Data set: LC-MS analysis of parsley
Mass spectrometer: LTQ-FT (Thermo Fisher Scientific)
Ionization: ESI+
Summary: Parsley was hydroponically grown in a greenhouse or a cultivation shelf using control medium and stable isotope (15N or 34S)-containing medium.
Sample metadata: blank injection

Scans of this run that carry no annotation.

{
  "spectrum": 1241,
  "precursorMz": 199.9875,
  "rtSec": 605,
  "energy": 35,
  "peak_list": [[158.958, 999], [182.020, 73], [183.097, 286]]
}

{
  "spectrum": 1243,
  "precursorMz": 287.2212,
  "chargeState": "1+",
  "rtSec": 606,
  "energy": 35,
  "peak_list": [[94.957, 117], [110.946, 113], [123.099, 56], [125.036, 191], [135.055, 46], [155.068, 112], [157.115, 76], [159.147, 63], [161.166, 88], [162.992, 143], [173.038, 49], [174.907, 349], [186.943, 166], [192.815, 62], [199.124, 363], [201.981, 52], [205.147, 129], [209.221, 59], [213.149, 100], [215.274, 85], [222.805, 290], [223.991, 63], [225.002, 469], [227.002, 187], [228.188, 113], [230.934, 149], [241.182, 67], [243.166, 131], [244.969, 161], [246.072, 140], [259.174, 87], [269.155, 999], [270.289, 478], [271.898, 80], [273.207, 57], [277.830, 186]]
}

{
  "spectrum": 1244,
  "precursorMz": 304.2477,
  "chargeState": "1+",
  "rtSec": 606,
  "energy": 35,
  "peak_list": [[199.042, 166], [258.305, 73], [259.020, 48], [262.788, 227], [268.708, 45], [280.895, 69], [286.181, 465], [286.851, 999]]
}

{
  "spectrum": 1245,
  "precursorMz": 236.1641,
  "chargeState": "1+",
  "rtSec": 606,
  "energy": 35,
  "peak_list": [[151.005, 83], [165.979, 999]]
}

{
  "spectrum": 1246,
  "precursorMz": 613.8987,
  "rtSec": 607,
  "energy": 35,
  "peak_list": [[269.009, 379], [356.095, 999], [358.141, 356], [359.127, 445], [554.804, 379], [577.997, 269], [579.967, 484], [595.616, 356], [602.055, 265]]
}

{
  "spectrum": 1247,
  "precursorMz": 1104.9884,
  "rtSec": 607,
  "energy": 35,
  "peak_list": [[1087.652, 679], [1097.514, 999]]
}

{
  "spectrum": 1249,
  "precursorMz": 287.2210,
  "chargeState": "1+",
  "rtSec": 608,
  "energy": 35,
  "peak_list": [[93.897, 47], [104.922, 43], [119.132, 59], [123.149, 46], [125.042, 134], [145.018, 58], [148.993, 53], [150.995, 58], [160.887, 248], [174.903, 305], [176.228, 151], [186.991, 93], [190.961, 54], [198.953, 203], [202.043, 57], [203.073, 47], [206.220, 63], [211.182, 66], [215.170, 71], [217.105, 85], [222.995, 201], [224.849, 599], [231.004, 58], [238.887, 51], [240.963, 124], [245.118, 82], [246.042, 301], [257.122, 72], [259.017, 269], [269.295, 999], [270.754, 246], [278.321, 98], [280.172, 112]]
}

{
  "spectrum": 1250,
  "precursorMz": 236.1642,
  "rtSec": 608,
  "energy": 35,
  "peak_list": [[150.942, 80], [166.036, 999]]
}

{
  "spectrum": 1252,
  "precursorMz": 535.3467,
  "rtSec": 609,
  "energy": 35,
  "peak_list": [[265.022, 53], [267.116, 55], [281.107, 329], [519.182, 999]]
}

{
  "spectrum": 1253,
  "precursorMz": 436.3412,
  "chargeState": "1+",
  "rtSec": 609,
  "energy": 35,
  "peak_list": [[324.938, 51], [390.681, 143], [391.982, 999], [418.756, 105]]
}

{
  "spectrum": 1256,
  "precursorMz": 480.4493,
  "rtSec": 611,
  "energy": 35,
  "peak_list": [[305.788, 50], [338.119, 85], [339.301, 92], [377.948, 129], [380.091, 124], [424.915, 69], [433.757, 227], [435.101, 92], [438.719, 208], [439.704, 223], [462.039, 999], [463.302, 178]]
}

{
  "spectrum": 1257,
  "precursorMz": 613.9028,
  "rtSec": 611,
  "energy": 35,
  "peak_list": [[488.017, 999], [554.222, 800], [578.250, 417], [579.247, 361], [595.715, 642]]
}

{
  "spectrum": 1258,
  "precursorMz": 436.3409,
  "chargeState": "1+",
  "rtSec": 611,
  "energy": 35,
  "peak_list": [[149.074, 77], [279.836, 58], [378.255, 57], [391.241, 474], [392.115, 999], [395.849, 65], [418.501, 88], [421.240, 54]]
}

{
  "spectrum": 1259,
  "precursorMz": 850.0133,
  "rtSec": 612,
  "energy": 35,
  "peak_list": [[688.239, 999]]
}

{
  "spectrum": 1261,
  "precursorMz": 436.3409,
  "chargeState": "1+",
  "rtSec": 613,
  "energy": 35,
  "peak_list": [[390.427, 189], [391.103, 999]]
}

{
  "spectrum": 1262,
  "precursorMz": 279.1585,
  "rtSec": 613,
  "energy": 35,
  "peak_list": [[148.966, 291], [167.032, 43], [204.887, 999], [237.940, 41], [261.227, 56]]
}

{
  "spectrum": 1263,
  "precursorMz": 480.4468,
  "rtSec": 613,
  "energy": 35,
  "peak_list": [[213.118, 841], [421.106, 206], [433.858, 589], [435.013, 572], [438.984, 999], [448.040, 238], [463.071, 791], [478.933, 233]]
}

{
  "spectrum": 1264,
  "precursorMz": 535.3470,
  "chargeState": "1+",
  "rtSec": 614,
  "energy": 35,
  "peak_list": [[267.140, 271], [281.069, 518], [298.855, 49], [517.072, 62], [519.305, 999]]
}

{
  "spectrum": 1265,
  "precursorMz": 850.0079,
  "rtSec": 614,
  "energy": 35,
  "peak_list": [[793.667, 746], [803.911, 493], [806.694, 999]]
}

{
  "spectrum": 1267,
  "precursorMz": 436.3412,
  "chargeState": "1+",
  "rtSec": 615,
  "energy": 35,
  "peak_list": [[390.990, 999]]
}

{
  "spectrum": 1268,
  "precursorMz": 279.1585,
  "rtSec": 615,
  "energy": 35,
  "peak_list": [[149.037, 319], [166.989, 67], [204.807, 999], [261.112, 67]]
}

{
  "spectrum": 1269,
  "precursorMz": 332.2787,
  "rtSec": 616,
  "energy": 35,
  "peak_list": [[150.118, 72], [260.145, 45], [272.919, 225], [274.130, 58], [286.296, 114], [287.152, 76], [290.935, 273], [291.854, 42], [294.083, 181], [313.894, 999], [314.861, 137]]
}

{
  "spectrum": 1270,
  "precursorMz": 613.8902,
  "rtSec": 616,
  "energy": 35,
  "peak_list": [[280.868, 773], [356.760, 885], [392.006, 523], [483.048, 388], [484.297, 332], [516.153, 999], [542.649, 192], [555.937, 503], [567.419, 447], [568.164, 550], [607.710, 771]]
}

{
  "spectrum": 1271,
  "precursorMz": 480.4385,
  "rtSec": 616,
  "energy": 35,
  "peak_list": [[215.080, 999], [231.887, 589], [268.193, 212], [349.418, 170], [354.892, 231], [371.245, 234], [390.926, 265], [401.315, 339], [409.027, 779], [420.413, 123], [421.285, 139], [438.942, 243], [439.744, 581], [461.974, 914], [463.905, 262]]
}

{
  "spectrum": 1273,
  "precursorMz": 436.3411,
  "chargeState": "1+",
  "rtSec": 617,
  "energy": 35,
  "peak_list": [[390.934, 999]]
}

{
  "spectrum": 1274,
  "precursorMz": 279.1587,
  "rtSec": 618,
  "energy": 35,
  "peak_list": [[148.942, 330], [166.854, 40], [205.014, 999], [238.105, 49], [261.203, 78]]
}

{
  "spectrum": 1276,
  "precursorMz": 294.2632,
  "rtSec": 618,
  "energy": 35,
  "peak_list": [[249.008, 999], [252.772, 52]]
}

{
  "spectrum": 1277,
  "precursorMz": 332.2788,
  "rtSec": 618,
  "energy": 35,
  "peak_list": [[173.926, 68], [177.029, 71], [237.293, 50], [256.060, 144], [260.204, 40], [261.282, 43], [285.686, 71], [290.778, 386], [295.760, 53], [312.089, 47], [313.916, 999], [314.710, 142]]
}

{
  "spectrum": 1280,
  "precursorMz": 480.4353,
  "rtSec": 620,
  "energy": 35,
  "peak_list": [[317.892, 140], [344.136, 245], [406.715, 118], [417.276, 289], [435.034, 791], [461.834, 999], [462.968, 608]]
}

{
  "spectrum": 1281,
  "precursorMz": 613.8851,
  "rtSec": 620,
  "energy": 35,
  "peak_list": [[356.319, 603], [357.190, 999], [568.029, 706], [572.564, 759], [585.542, 653]]
}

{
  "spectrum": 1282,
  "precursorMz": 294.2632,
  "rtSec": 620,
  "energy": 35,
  "peak_list": [[249.012, 999], [253.017, 53]]
}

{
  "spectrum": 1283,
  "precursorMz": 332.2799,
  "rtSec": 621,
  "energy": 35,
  "peak_list": [[121.008, 41], [196.180, 57], [229.203, 127], [254.012, 118], [268.721, 41], [272.916, 131], [285.762, 112], [286.749, 102], [290.903, 252], [297.168, 130], [314.020, 999], [315.073, 98], [315.696, 115], [322.855, 69]]
}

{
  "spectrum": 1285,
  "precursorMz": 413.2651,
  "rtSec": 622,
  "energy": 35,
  "peak_list": [[170.939, 68], [189.108, 72], [301.210, 999], [394.987, 83]]
}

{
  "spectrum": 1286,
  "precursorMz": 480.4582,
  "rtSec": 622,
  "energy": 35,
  "peak_list": [[199.823, 201], [349.876, 337], [384.900, 201], [394.953, 202], [411.980, 154], [423.222, 120], [433.723, 999], [439.220, 166], [461.948, 616], [463.342, 857]]
}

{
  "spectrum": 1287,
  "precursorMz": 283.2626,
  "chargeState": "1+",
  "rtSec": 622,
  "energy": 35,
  "peak_list": [[94.978, 112], [109.046, 92], [120.970, 57], [135.104, 161], [149.112, 108], [151.113, 45], [163.103, 96], [176.961, 78], [213.059, 56], [227.059, 44], [241.050, 50], [247.155, 389], [265.257, 999]]
}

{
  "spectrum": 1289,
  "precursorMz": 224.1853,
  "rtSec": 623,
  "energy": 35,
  "peak_list": [[177.844, 111], [182.969, 914], [200.836, 99], [205.944, 43], [207.072, 999], [208.116, 308]]
}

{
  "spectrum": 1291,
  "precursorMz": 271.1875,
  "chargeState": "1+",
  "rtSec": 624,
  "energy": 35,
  "peak_list": [[135.007, 192], [147.042, 248], [173.140, 63], [201.029, 81], [211.176, 63], [212.026, 46], [215.048, 59], [224.947, 150], [227.136, 51], [243.146, 46], [253.175, 999], [255.144, 55]]
}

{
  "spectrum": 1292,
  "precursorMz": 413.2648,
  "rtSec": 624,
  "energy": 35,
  "peak_list": [[170.954, 48], [188.992, 85], [301.136, 999]]
}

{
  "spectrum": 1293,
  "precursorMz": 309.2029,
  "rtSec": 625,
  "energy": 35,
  "peak_list": [[110.931, 297], [117.038, 82], [162.978, 53], [169.019, 65], [175.001, 151], [192.773, 170], [199.048, 87], [221.128, 634], [240.781, 92], [249.146, 412], [250.022, 69], [251.136, 461], [253.147, 90], [254.168, 50], [262.916, 390], [264.943, 113], [266.850, 93], [268.149, 98], [277.231, 53], [281.328, 146], [291.038, 999]]
}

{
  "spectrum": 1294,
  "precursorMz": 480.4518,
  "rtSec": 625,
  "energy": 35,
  "peak_list": [[288.798, 449], [335.126, 296], [343.833, 295], [350.307, 487], [392.921, 517], [433.918, 999], [434.762, 836], [442.661, 951], [462.953, 938]]
}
